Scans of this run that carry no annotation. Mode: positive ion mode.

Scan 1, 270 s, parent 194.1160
194.1172: 100 / 135.0393: 34 / 99.9837: 15 / 108.0837: 15 / 171.0360: 14 / 142.9549: 12 /
153.9801: 11 / 131.0394: 11 / 176.1182: 10 / 177.0219: 10 / 133.0849: 8 / 175.0742: 8 /
135.0024: 7 / 167.0100: 6 / 173.0049: 6

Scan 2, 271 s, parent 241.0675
241.0687: 100 / 181.0466: 24 / 195.0161: 12 / 98.9758: 12 / 177.0074: 8 / 219.0461: 6 /
140.0029: 4 / 200.0219: 4 / 183.1404: 4 / 123.1229: 3 / 125.0188: 3 / 211.1195: 3 /
176.0207: 3 / 131.0856: 3 / 232.1230: 3 / 116.9879: 3 / 137.0597: 3 / 194.9412: 2 /
76.0355: 2 / 158.0077: 2 / 237.0778: 2 / 165.1274: 2

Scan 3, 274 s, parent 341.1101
341.1124: 100 / 323.1000: 37 / 332.8856: 5 / 327.3618: 4 / 279.0866: 4 / 279.1107: 4 /
282.0743: 4 / 219.1098: 4 / 273.1041: 3 / 336.8509: 3 / 268.0690: 3 / 285.1190: 3 /
268.8537: 3 / 279.1691: 3 / 308.0891: 3 / 111.0893: 3 / 324.0785: 3 / 324.1046: 3 /
214.0312: 3 / 229.9884: 3 / 129.1003: 3 / 134.0050: 3

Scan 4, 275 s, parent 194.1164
194.1142: 100 / 120.0849: 20 / 135.0508: 17 / 179.0550: 14 / 133.0851: 13 / 159.0834: 12 /
168.9826: 12 / 170.9800: 11 / 183.0709: 11 / 125.0492: 11 / 109.0530: 9 / 152.9731: 9 /
167.1163: 9 / 186.0700: 8 / 148.9898: 8 / 89.0572: 8 / 116.0575: 7 / 134.8891: 7 /
132.0535: 6 / 153.9777: 6 / 188.9594: 6

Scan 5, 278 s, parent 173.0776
173.0797: 100 / 155.9757: 21 / 150.0132: 16 / 130.0118: 10 / 132.0045: 8 / 165.0058: 8 /
150.9681: 7 / 91.0541: 7 / 111.0772: 7 / 149.0003: 6 / 154.1599: 5 / 131.0703: 5 /
149.9610: 3

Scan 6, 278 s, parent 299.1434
135.0771: 100 / 240.1242: 69 / 115.0364: 67 / 211.1256: 59 / 196.0992: 56 / 84.0827: 51 /
291.7523: 49 / 129.0527: 48 / 184.1310: 46 / 283.1620: 45 / 84.9578: 41 / 205.0904: 39 /
236.0070: 39 / 217.0969: 36 / 219.0977: 34 / 124.0564: 33 / 192.0989: 33 / 118.0323: 32 /
154.0712: 32 / 157.0759: 32 / 195.0948: 32 / 223.0889: 32

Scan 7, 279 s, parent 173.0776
173.0789: 100 / 150.0147: 16 / 149.0016: 13 / 132.9630: 10 / 130.0638: 8 / 147.0777: 7 /
162.0075: 7 / 150.9597: 6 / 167.0126: 6 / 155.1025: 6 / 149.9554: 6 / 153.9659: 5 /
112.9903: 5 / 76.9290: 5 / 119.0116: 5 / 131.0024: 4

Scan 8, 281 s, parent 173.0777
173.0765: 100 / 150.9694: 18 / 131.9258: 15 / 134.0080: 15 / 155.9754: 15 / 161.0586: 12 /
128.9828: 11 / 149.1183: 10 / 132.9564: 8 / 143.0162: 6 / 167.0117: 6 / 121.0060: 6 /
139.0168: 5

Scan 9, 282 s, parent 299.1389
299.1393: 100 / 271.1461: 17 / 210.1143: 15 / 255.1157: 10 / 211.1241: 10 / 212.1494: 10 /
283.1178: 10 / 248.1019: 9 / 297.1690: 9 / 225.1044: 8 / 297.1061: 8 / 98.9765: 8 /
213.0981: 8 / 216.1035: 8 / 230.0737: 8 / 263.0803: 7 / 256.3004: 7 / 159.0906: 6 /
144.0871: 6 / 197.1315: 6 / 283.2647: 6 / 136.0637: 6

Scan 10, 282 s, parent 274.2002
274.2021: 100 / 85.0288: 42 / 251.0840: 11 / 86.0317: 8 / 255.2124: 7 / 215.0554: 6 /
203.0995: 6 / 196.0219: 6 / 243.0586: 6 / 134.1480: 5 / 188.0687: 5 / 135.0013: 5 /
191.9697: 5 / 215.1125: 5 / 243.1007: 5 / 116.9859: 5 / 113.0575: 5 / 195.1415: 5 /
216.1280: 4 / 123.0764: 4 / 134.1073: 4 / 170.9512: 4

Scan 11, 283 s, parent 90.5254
88.0233: 100 / 79.0165: 49 / 87.0055: 44 / 77.0099: 10 / 77.9983: 10 / 88.9994: 4

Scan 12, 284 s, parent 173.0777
173.0778: 100 / 149.9414: 26 / 150.9671: 17 / 130.9923: 14 / 150.0145: 10 / 167.0092: 10 /
149.0593: 10 / 160.0499: 9 / 126.0873: 8 / 167.9514: 8 / 111.9872: 7 / 162.0356: 7 /
167.0460: 7 / 121.0092: 6 / 131.9489: 6 / 142.9515: 6 / 155.9735: 6 / 106.9905: 6 /
131.1128: 6 / 88.0109: 5 / 126.9936: 5 / 132.9551: 4

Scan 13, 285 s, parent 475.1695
475.1695: 100 / 299.1402: 35 / 300.1455: 25 / 285.1222: 12 / 302.1031: 11 / 226.1082: 11 /
328.0891: 10 / 225.1041: 10 / 212.0956: 8 / 284.0894: 8 / 86.0982: 8 / 301.1451: 7 /
229.1517: 6 / 283.1261: 6 / 271.1425: 6 / 227.1163: 5 / 241.1369: 5 / 155.0363: 5 /
239.1177: 5 / 101.0701: 4 / 213.1273: 4 / 197.1038: 4

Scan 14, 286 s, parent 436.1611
243.1010: 100 / 141.0150: 22 / 436.1614: 21 / 86.0977: 18 / 123.0448: 17 / 133.0620: 16 /
419.1278: 15 / 159.0371: 14 / 267.1116: 14 / 206.8863: 13 / 109.0658: 11 / 244.1044: 11 /
421.1771: 11 / 243.0655: 10 / 131.0343: 10 / 143.1228: 10 / 147.0438: 10 / 179.0523: 10 /
352.1258: 10 / 383.1031: 10 / 176.0616: 9 / 336.1931: 9

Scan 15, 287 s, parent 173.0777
173.0768: 100 / 132.9553: 32 / 149.9398: 25 / 167.0070: 14 / 167.9766: 11 / 159.9550: 10 /
158.9949: 9 / 97.9884: 9 / 133.0731: 9 / 140.0259: 9 / 149.0548: 9 / 112.9867: 8 /
150.9641: 8 / 153.9572: 8 / 154.0051: 8 / 115.0373: 8 / 157.1201: 8 / 87.0417: 8 /
118.0770: 7 / 133.9722: 7 / 156.9730: 7 / 115.9603: 6

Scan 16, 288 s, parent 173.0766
173.0767: 100 / 150.0122: 27 / 150.9645: 17 / 90.9028: 14 / 149.9372: 13 / 121.0071: 10 /
155.9719: 10 / 169.0101: 10 / 128.1056: 9 / 104.9895: 8 / 143.0311: 7 / 113.0981: 7 /
156.0579: 7 / 167.9493: 7 / 132.9553: 7 / 149.9590: 6 / 131.9937: 6 / 155.0966: 6 /
131.9292: 5 / 125.9865: 5 / 133.0027: 5 / 111.9829: 4

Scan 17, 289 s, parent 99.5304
87.0048: 100 / 87.0236: 26

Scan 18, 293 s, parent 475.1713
475.1728: 100 / 300.1450: 66 / 299.1350: 56 / 225.1010: 41 / 299.0551: 16 / 301.1492: 11 /
120.0810: 10 / 327.1669: 9 / 129.1031: 9 / 239.1191: 9 / 472.8611: 8 / 285.1218: 8 /
283.1725: 8 / 155.0832: 8 / 241.1315: 8 / 212.0922: 7 / 136.0738: 7 / 469.4560: 7 /
472.6541: 7 / 242.1363: 6 / 430.4641: 6 / 469.6567: 5

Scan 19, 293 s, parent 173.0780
173.0763: 100 / 150.0118: 13 / 151.0134: 12 / 130.9658: 10 / 149.9377: 10 / 155.8987: 7 /
157.0892: 7 / 117.0726: 6 / 139.0122: 6 / 137.0312: 6 / 113.9405: 6 / 145.0943: 5 /
155.9616: 5 / 167.9477: 5

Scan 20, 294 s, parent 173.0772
173.0768: 100 / 127.1115: 14 / 157.9856: 12 / 151.9278: 11 / 117.0686: 11 / 170.0606: 10 /
84.9599: 10 / 130.9522: 10 / 131.9140: 10 / 132.0045: 9 / 150.0133: 9 / 139.1177: 9 /
128.1051: 8 / 148.9996: 8 / 149.9360: 8 / 86.0974: 8 / 167.9530: 8 / 142.9534: 7 /
150.9488: 7 / 151.9767: 7 / 155.9737: 6

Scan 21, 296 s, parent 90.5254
88.0227: 100 / 79.0178: 62 / 87.0050: 24 / 77.9939: 13 / 89.0121: 8 / 80.0128: 5

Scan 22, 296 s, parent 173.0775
173.0774: 100 / 150.0111: 25 / 131.9280: 11 / 104.0070: 9 / 106.0358: 8 / 146.9980: 6 /
140.0151: 6 / 131.9463: 6 / 109.9636: 6 / 150.9674: 4 / 167.9488: 4 / 98.9716: 3

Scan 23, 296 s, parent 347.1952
347.1940: 100 / 130.0652: 18 / 333.0489: 16 / 336.9519: 13 / 328.1741: 12 / 145.1083: 11 /
111.0833: 11 / 316.9366: 10 / 150.1272: 10 / 241.1276: 10 / 202.1082: 9 / 114.9435: 9 /
171.0281: 9 / 193.0260: 9 / 331.1657: 9 / 95.0851: 8 / 136.0619: 8 / 285.1083: 8 /
126.0196: 8 / 151.1503: 8 / 82.0628: 8 / 86.0305: 8

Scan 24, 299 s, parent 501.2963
214.1175: 100 / 86.0958: 66 / 212.1025: 54 / 129.0993: 44 / 299.2042: 38 / 226.1492: 34 /
184.1071: 32 / 284.1971: 27 / 450.9280: 26 / 325.1944: 22 / 327.2057: 22 / 155.0790: 21 /
200.1384: 19 / 186.1254: 18 / 283.1715: 18 / 488.9646: 18 / 101.0694: 18 / 185.1595: 16 /
110.0669: 16 / 156.0762: 16 / 447.7600: 15 / 258.1389: 15

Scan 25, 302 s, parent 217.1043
217.1043: 100 / 132.0307: 9 / 97.0693: 9 / 121.1031: 9 / 154.1100: 9 / 133.9257: 8 /
75.0244: 7 / 83.0862: 7 / 134.9935: 7 / 155.0724: 7 / 181.1294: 7 / 153.9234: 6 /
136.1075: 5 / 131.0775: 5 / 134.9636: 4 / 173.9812: 4 / 193.9474: 4 / 169.9487: 3 /
177.0148: 3

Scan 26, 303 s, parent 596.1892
475.1704: 100 / 299.1371: 69 / 476.1746: 20 / 300.1439: 17 / 596.1946: 9 / 241.1344: 6 /
120.0781: 5 / 420.1533: 5 / 477.1776: 4 / 86.0975: 4 / 593.5240: 4 / 594.6171: 3 /
593.3410: 3 / 221.1230: 3 / 249.1246: 3 / 240.1217: 3 / 421.1380: 3 / 516.6287: 2 /
592.9470: 2 / 129.1033: 2 / 301.1518: 2 / 587.6848: 2

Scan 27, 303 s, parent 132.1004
86.0958: 100 / 132.1012: 27 / 108.9839: 11 / 87.0430: 9

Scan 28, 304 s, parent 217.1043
217.1046: 100 / 198.1471: 24 / 155.9773: 10 / 195.0946: 10 / 175.9935: 9 / 135.1150: 8 /
195.0161: 8 / 199.0931: 8 / 107.0894: 8 / 182.1229: 8 / 115.9562: 7 / 111.9822: 6 /
116.9753: 6 / 192.9721: 6 / 111.0789: 6 / 116.9902: 6 / 196.9576: 6 / 133.9227: 6 /
134.9596: 6 / 136.9182: 6 / 158.0142: 6 / 194.0056: 5

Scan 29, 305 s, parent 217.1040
217.1044: 100 / 158.9928: 17 / 193.0003: 15 / 141.0314: 9 / 93.9193: 9 / 160.0184: 9 /
161.9796: 8 / 176.0185: 8 / 201.1114: 8 / 149.0838: 8 / 159.1122: 7 / 194.9821: 7 /
158.0657: 7 / 133.9207: 6 / 155.9718: 6 / 172.0434: 6 / 115.9389: 6 / 162.0889: 6 /
165.0023: 6 / 106.0864: 5 / 199.1298: 5 / 179.0342: 5

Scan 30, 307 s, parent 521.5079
498.4933: 100 / 84.0806: 45 / 86.0978: 29 / 507.4991: 21 / 474.2712: 20 / 519.1085: 20 /
195.1141: 19 / 184.0759: 18 / 514.5258: 18 / 354.2072: 17 / 115.0879: 16 / 447.2713: 16 /
509.3778: 16 / 255.1312: 15 / 459.2818: 15 / 468.2723: 15 / 425.2152: 14 / 497.9162: 14 /
242.1464: 14 / 244.1302: 14 / 277.1452: 14 / 320.1924: 14

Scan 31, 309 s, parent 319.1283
302.1003: 100 / 319.1271: 93 / 256.0948: 42 / 284.0930: 37 / 214.0841: 21 / 188.0706: 20 /
303.1064: 14 / 228.1014: 13 / 257.1011: 11 / 274.1102: 8 / 273.1261: 7 / 162.0515: 6 /
227.1159: 6 / 212.0950: 6 / 300.1514: 5 / 275.1046: 4 / 123.1207: 4 / 299.1446: 4 /
138.0219: 4 / 242.0794: 4 / 301.1258: 4 / 272.0465: 3

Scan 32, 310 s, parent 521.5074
299.1377: 100 / 507.5027: 41 / 498.4985: 26 / 86.0956: 24 / 320.9138: 23 / 506.2865: 19 /
129.1022: 18 / 171.0878: 18 / 417.2271: 18 / 513.1675: 18 / 519.6104: 17 / 301.1183: 17 /
301.1562: 17 / 345.1392: 17 / 494.9434: 17 / 470.1277: 16 / 311.1447: 15 / 393.1777: 15 /
436.1887: 15 / 125.0967: 14 / 293.0124: 14 / 295.2057: 14

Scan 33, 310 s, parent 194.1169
194.1190: 100 / 135.0406: 12 / 169.9575: 10 / 87.0371: 7 / 176.1026: 7 / 165.0523: 6 /
136.1178: 6 / 148.0238: 6 / 151.9982: 6 / 151.1123: 6 / 169.9934: 6 / 153.9446: 5 /
182.8928: 5 / 170.0135: 4 / 174.9471: 4 / 131.0154: 4 / 147.0770: 3

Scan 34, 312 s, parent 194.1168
194.1141: 100 / 135.0415: 25 / 158.0531: 13 / 89.0595: 12 / 133.0825: 12 / 121.0813: 11 /
163.0505: 11 / 151.1019: 11 / 136.0887: 10 / 149.0009: 10 / 179.0769: 10 / 185.0321: 9 /
82.0540: 8

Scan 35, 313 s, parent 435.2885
435.2891: 100 / 417.2839: 16 / 312.1313: 8 / 312.2297: 8 / 254.2577: 8 / 421.1284: 8 /
331.2608: 7 / 371.1395: 7 / 130.0517: 7 / 418.2903: 7 / 122.0253: 7 / 289.2571: 6 /
277.1113: 6 / 417.1483: 6 / 432.8631: 6 / 283.9679: 6 / 289.1564: 6 / 133.0888: 6 /
224.0913: 6 / 240.1164: 6 / 86.0922: 5 / 319.1322: 5

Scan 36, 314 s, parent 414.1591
122.0263: 100 / 293.1411: 95 / 275.1289: 55 / 254.1247: 40 / 284.1346: 36 / 299.1377: 31 /
233.1155: 14 / 239.1174: 13 / 281.1278: 12 / 225.0995: 10 / 354.1457: 9 / 226.1061: 9 /
240.1286: 8 / 219.1104: 8 / 276.1286: 7 / 123.0291: 7 / 294.1467: 7 / 283.1447: 6 /
353.6542: 6 / 412.1883: 6 / 255.1306: 6 / 269.1298: 5

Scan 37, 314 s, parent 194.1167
194.1171: 100 / 135.0495: 19 / 171.9906: 14 / 89.0623: 13 / 167.0160: 13 / 171.0330: 13 /
153.9819: 12 / 175.8064: 12 / 121.0312: 10 / 99.0778: 10 / 165.0292: 9 / 184.0739: 9 /
111.9468: 8 / 132.9582: 6 / 151.9493: 6 / 170.9552: 6

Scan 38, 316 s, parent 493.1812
493.1805: 100 / 299.1386: 73 / 413.1691: 60 / 285.1232: 50 / 395.1637: 41 / 300.1436: 33 /
227.1133: 27 / 287.1402: 21 / 335.1384: 19 / 269.1274: 17 / 475.1706: 15 / 286.1202: 14 /
225.0943: 13 / 468.2088: 13 / 457.1786: 12 / 371.2575: 12 / 491.1757: 12 / 241.1346: 11 /
212.1424: 10 / 85.0285: 10 / 172.0760: 10 / 303.1411: 10

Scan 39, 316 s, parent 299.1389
299.1380: 100 / 280.1552: 10 / 240.1232: 9 / 196.0782: 9 / 235.0699: 8 / 258.1129: 8 /
228.1571: 8 / 182.0955: 7 / 193.0546: 7 / 271.1413: 7 / 179.0745: 7 / 211.1251: 7 /
266.1336: 7 / 191.0627: 6 / 146.1010: 6 / 167.0400: 6 / 237.1145: 6 / 81.0699: 6 /
131.0797: 5 / 197.1024: 5 / 229.1371: 5 / 107.0861: 5

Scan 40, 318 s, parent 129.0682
129.0681: 100 / 117.0440: 14 / 105.0103: 14 / 113.9650: 13 / 123.0514: 12 / 126.0430: 10 /
119.0132: 10 / 125.0009: 10 / 97.9311: 9 / 91.0524: 7

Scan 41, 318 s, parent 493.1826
475.1688: 100 / 493.1793: 64 / 241.1347: 43 / 491.1661: 31 / 299.1413: 29 / 269.1247: 24 /
395.1516: 22 / 476.1796: 20 / 84.0830: 19 / 431.1946: 16 / 227.1220: 15 / 413.1630: 15 /
297.1208: 15 / 491.2926: 15 / 300.1398: 14 / 286.1267: 13 / 457.1569: 13 / 287.1403: 13 /
131.0825: 12 / 212.0950: 12 / 213.1175: 12 / 335.2082: 12

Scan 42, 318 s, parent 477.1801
299.1383: 100 / 475.2466: 21 / 300.1422: 21 / 475.1749: 20 / 85.0273: 9 / 301.0679: 7 /
271.1444: 6 / 240.1258: 6 / 475.1081: 5 / 302.0733: 5 / 211.1250: 5 / 253.1429: 5 /
315.1311: 5 / 257.1291: 4 / 173.1292: 4 / 256.1208: 4 / 315.0287: 3 / 213.1344: 3 /
144.1007: 3 / 313.1954: 3 / 219.9935: 3 / 294.1106: 3

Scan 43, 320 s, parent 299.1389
299.1391: 100 / 271.1443: 12 / 239.1139: 11 / 240.1209: 9 / 278.1291: 7 / 212.1292: 6 /
297.1436: 6 / 197.1110: 6 / 268.7442: 5 / 181.9785: 5 / 167.1441: 5 / 257.1014: 5 /
211.1185: 5 / 184.1013: 4 / 276.0402: 4 / 171.1471: 4 / 225.1137: 4 / 224.0955: 4 /
255.1172: 4 / 283.2635: 4 / 95.0825: 3 / 278.8199: 3

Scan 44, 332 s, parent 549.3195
478.2629: 100 / 532.2968: 55 / 514.2841: 50 / 479.2693: 24 / 496.2747: 21 / 126.0201: 20 /
549.3176: 18 / 533.2993: 14 / 253.1947: 12 / 115.9582: 10 / 461.2577: 10 / 353.2476: 9 /
497.2744: 9 / 159.1144: 9 / 213.1604: 9 / 480.2579: 8 / 460.2499: 8 / 86.0933: 8 /
515.2717: 7 / 536.2681: 7 / 129.1033: 7 / 224.0556: 7

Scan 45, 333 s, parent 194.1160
194.1192: 100 / 135.0426: 31 / 153.9902: 18 / 169.9502: 14 / 109.0985: 13 / 146.0953: 11 /
97.0630: 10 / 131.0883: 10 / 133.0838: 10 / 189.0164: 9 / 89.0569: 8

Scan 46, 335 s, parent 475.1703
475.1722: 100 / 299.1388: 86 / 300.1447: 38 / 285.1206: 16 / 225.1034: 10 / 271.1449: 6 /
301.1490: 5 / 241.1345: 5 / 226.1129: 5 / 213.0971: 5 / 415.1454: 5 / 224.1053: 4 /
286.1284: 4 / 283.1208: 4 / 240.1291: 3 / 287.1310: 3 / 170.1312: 3 / 254.1412: 3 /
330.1568: 3 / 211.1224: 3 / 212.0979: 3 / 416.1520: 3

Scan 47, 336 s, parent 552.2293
552.2297: 100 / 534.2206: 15 / 535.2252: 4 / 488.2148: 3 / 506.2262: 3 / 524.2377: 3 /
516.2124: 2 / 148.0016: 2 / 490.2449: 2 / 543.2194: 2 / 460.1799: 2 / 444.2420: 1 /
498.2036: 1 / 381.1264: 1 / 440.1765: 1 / 536.2184: 1 / 525.2463: 1 / 526.9877: 1 /
292.0481: 1 / 510.0086: 1 / 494.2240: 1 / 496.2504: 1

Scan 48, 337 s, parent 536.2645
536.2654: 100 / 518.2541: 97 / 148.0030: 69 / 411.2494: 33 / 519.2560: 27 / 393.2401: 13 /
520.2509: 8 / 480.2656: 8 / 498.2766: 7 / 518.1823: 5 / 410.2635: 5 / 412.2588: 5 /
534.2524: 4 / 86.0960: 4 / 479.2647: 4 / 173.1342: 4 / 499.2708: 4 / 159.0810: 4 /
143.0874: 3 / 502.2633: 3 / 428.1823: 3 / 516.3000: 3

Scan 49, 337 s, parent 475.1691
475.1691: 100 / 264.2708: 61 / 299.1403: 61 / 282.2838: 26 / 283.2815: 20 / 285.1211: 16 /
300.2902: 12 / 300.1436: 11 / 301.1487: 9 / 265.2706: 8 / 272.1534: 8 / 473.1558: 8 /
473.5642: 7 / 239.1176: 7 / 247.1342: 7 / 147.1137: 6 / 86.0956: 6 / 457.1570: 6 /
282.1106: 6 / 286.1343: 6 / 219.1461: 5 / 228.1310: 5

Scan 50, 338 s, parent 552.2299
552.2314: 100 / 534.2205: 11 / 535.2252: 5 / 516.2127: 5 / 427.2508: 4 / 506.2321: 4 /
409.2357: 3 / 524.2409: 3 / 488.2182: 3 / 478.2580: 2 / 536.2299: 2 / 498.1997: 2 /
426.2309: 2 / 163.9717: 2 / 74.9329: 2 / 433.7400: 2 / 544.6358: 2 / 408.2216: 2 /
431.1954: 1 / 482.7793: 1 / 491.2380: 1 / 489.2096: 1

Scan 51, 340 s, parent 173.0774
173.0766: 100 / 149.9398: 20 / 155.9737: 13 / 149.9635: 13 / 150.0688: 10 / 116.0718: 10 /
108.9864: 9 / 143.0888: 8 / 150.0114: 8 / 154.9746: 8 / 125.0218: 8 / 74.9278: 6 /
154.0969: 6 / 167.9454: 6 / 132.9578: 6 / 121.0090: 5 / 132.9228: 3

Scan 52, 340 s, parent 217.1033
217.1040: 100 / 192.9736: 11 / 195.0070: 11 / 161.0086: 10 / 174.9506: 10 / 179.1427: 9 /
85.1021: 9 / 193.9714: 9 / 159.1087: 8 / 157.9770: 8 / 146.9948: 8 / 210.9952: 7 /
98.9736: 7 / 149.0125: 7 / 151.9692: 6 / 133.9623: 6 / 158.9905: 6 / 139.9983: 6 /
187.9946: 6 / 155.9788: 4 / 181.1476: 3 / 133.9263: 3

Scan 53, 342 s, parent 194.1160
194.1160: 100 / 135.0435: 30 / 183.0825: 19 / 133.0839: 12 / 89.0597: 12 / 120.0907: 12 /
152.9668: 11 / 168.9772: 11 / 178.9949: 11 / 166.0490: 10 / 140.9932: 9 / 148.9751: 9 /
161.0849: 9 / 164.9924: 9 / 130.9990: 8 / 169.0275: 6 / 189.9934: 4

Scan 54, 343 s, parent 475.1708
475.1703: 100 / 299.1390: 38 / 300.1464: 30 / 225.1048: 12 / 239.1210: 6 / 301.1464: 5 /
285.1201: 5 / 255.1483: 3 / 240.1206: 3 / 241.1305: 3 / 226.1081: 2 / 227.1179: 2 /
415.1449: 2 / 228.1252: 2 / 299.0735: 1 / 198.1122: 1 / 254.1169: 1 / 212.1286: 1 /
458.2348: 1 / 214.1441: 1 / 229.1374: 1 / 213.1130: 1

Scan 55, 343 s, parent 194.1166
194.1198: 100 / 135.0441: 22 / 133.0860: 19 / 168.0004: 14 / 151.0793: 11 / 147.0709: 10 /
167.0331: 10 / 171.9948: 10 / 172.0714: 10 / 118.9776: 9 / 133.9409: 8 / 141.0840: 8 /
167.9814: 8 / 170.9414: 8 / 117.0583: 7 / 131.0871: 6 / 121.1032: 5 / 170.8736: 4

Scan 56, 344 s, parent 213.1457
213.1467: 100 / 209.9810: 19 / 132.9591: 18 / 195.1265: 17 / 111.0780: 13 / 107.0732: 13 /
125.9891: 11 / 119.0638: 10 / 89.0589: 9 / 189.0527: 9 / 131.9513: 9 / 191.9641: 8 /
130.9623: 8 / 150.9697: 7 / 190.0283: 7

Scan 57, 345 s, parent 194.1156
194.1161: 100 / 83.0218: 26 / 106.9606: 24 / 177.0374: 18 / 188.0280: 15 / 135.0393: 15 /
189.0435: 14 / 171.0843: 13 / 184.0671: 13 / 107.0635: 13 / 119.0168: 12 / 117.9980: 11 /
167.9693: 11 / 170.9396: 11 / 131.0812: 10 / 120.0705: 9 / 153.9787: 9 / 107.0524: 8 /
126.9691: 8 / 174.9655: 8 / 157.0063: 7

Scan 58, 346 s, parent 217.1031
217.1030: 100 / 173.9618: 12 / 126.0075: 11 / 171.1364: 11 / 181.0202: 10 / 194.0365: 10 /
133.9262: 9 / 111.9803: 9 / 150.9656: 9 / 173.9866: 9 / 176.0177: 8 / 191.1242: 8 /
191.9971: 8 / 199.0102: 8 / 134.9737: 7 / 98.9700: 7 / 174.9483: 5

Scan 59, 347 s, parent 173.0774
173.0780: 100 / 149.9437: 17 / 131.9287: 15 / 167.9499: 10 / 86.0602: 6 / 132.9509: 6 /
156.0589: 6 / 150.0116: 5 / 155.9729: 5 / 162.0892: 5 / 167.9705: 5 / 87.0028: 5 /
111.9810: 5 / 121.0063: 4 / 95.0838: 4 / 131.9496: 4

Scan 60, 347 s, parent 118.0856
118.0846: 100 / 100.0758: 4

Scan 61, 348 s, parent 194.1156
194.1161: 100 / 135.0435: 71 / 151.0866: 17 / 139.0366: 13 / 164.9729: 11 / 142.9853: 10 /
152.0398: 9 / 146.0227: 8 / 172.9870: 8 / 133.9560: 5

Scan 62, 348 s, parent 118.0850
118.0840: 100 / 113.9625: 5

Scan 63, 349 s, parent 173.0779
173.0768: 100 / 149.9437: 31 / 155.9726: 19 / 131.9286: 14 / 164.0006: 12 / 149.9980: 12 /
151.9316: 12 / 130.0593: 11 / 130.9366: 11 / 142.0851: 10 / 131.9758: 9 / 159.0035: 7 /
150.8993: 6

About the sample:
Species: Mus musculus
Instrument: maXis
Preparation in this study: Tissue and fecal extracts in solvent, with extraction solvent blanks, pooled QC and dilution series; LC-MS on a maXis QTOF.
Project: CalTech murine model autism study
